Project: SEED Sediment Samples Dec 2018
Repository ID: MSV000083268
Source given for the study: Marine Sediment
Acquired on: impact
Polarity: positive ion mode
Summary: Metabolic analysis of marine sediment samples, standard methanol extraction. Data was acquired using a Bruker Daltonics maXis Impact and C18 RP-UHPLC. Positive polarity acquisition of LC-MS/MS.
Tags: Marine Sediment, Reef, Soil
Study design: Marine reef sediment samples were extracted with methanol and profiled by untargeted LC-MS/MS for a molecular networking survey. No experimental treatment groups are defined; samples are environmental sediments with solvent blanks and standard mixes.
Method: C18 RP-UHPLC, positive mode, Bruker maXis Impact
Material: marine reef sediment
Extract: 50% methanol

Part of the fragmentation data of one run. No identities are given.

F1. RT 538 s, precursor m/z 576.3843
# VERY STRONG (>70%)
576.384
# MEDIUM (10-30%)
346.790
# WEAK (<10%)
184.889	200.953

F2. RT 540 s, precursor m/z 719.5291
# VERY STRONG (>70%)
719.528
# MEDIUM (10-30%)
174.953
# WEAK (<10%)
158.964	200.953	226.950	242.939	252.874	310.928	378.914	446.905

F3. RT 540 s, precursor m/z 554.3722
# VERY STRONG (>70%)
554.373
# MEDIUM (10-30%)
158.965	216.921	226.951	551.630
# WEAK (<10%)
90.979	284.827	551.564

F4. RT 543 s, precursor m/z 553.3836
# VERY STRONG (>70%)
553.380
# STRONG (30-70%)
550.632
# MEDIUM (10-30%)
158.964	216.921	226.951
# WEAK (<10%)
90.975	184.887	200.951	280.895	551.626

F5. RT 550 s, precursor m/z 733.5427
# VERY STRONG (>70%)
733.543
# MEDIUM (10-30%)
200.953	226.952
# WEAK (<10%)
90.978	158.964	258.912	420.892

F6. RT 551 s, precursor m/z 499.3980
# VERY STRONG (>70%)
499.397
# MEDIUM (10-30%)
158.964	226.951
# WEAK (<10%)
90.977	159.968	184.888	252.876	346.793	497.281

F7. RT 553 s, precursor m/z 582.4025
# VERY STRONG (>70%)
582.404
# MEDIUM (10-30%)
184.890	252.875
# WEAK (<10%)
310.834	378.819

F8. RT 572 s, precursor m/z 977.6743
# VERY STRONG (>70%)
977.676
# STRONG (30-70%)
226.951
# MEDIUM (10-30%)
158.964	200.953	430.910
# WEAK (<10%)
310.927	336.927	362.926	378.919	436.877

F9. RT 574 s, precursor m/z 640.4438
# VERY STRONG (>70%)
640.444
# MEDIUM (10-30%)
200.951	283.265
# WEAK (<10%)
158.965	226.954	252.872	310.926	311.296	336.925	638.610

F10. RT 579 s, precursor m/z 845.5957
# VERY STRONG (>70%)
845.597
# WEAK (<10%)
158.962	200.951	216.923	226.952	310.928	336.928	368.889	404.914

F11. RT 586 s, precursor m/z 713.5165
# VERY STRONG (>70%)
713.517
# WEAK (<10%)
226.952

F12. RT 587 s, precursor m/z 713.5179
# VERY STRONG (>70%)
713.517
# WEAK (<10%)
158.964	200.951	226.951
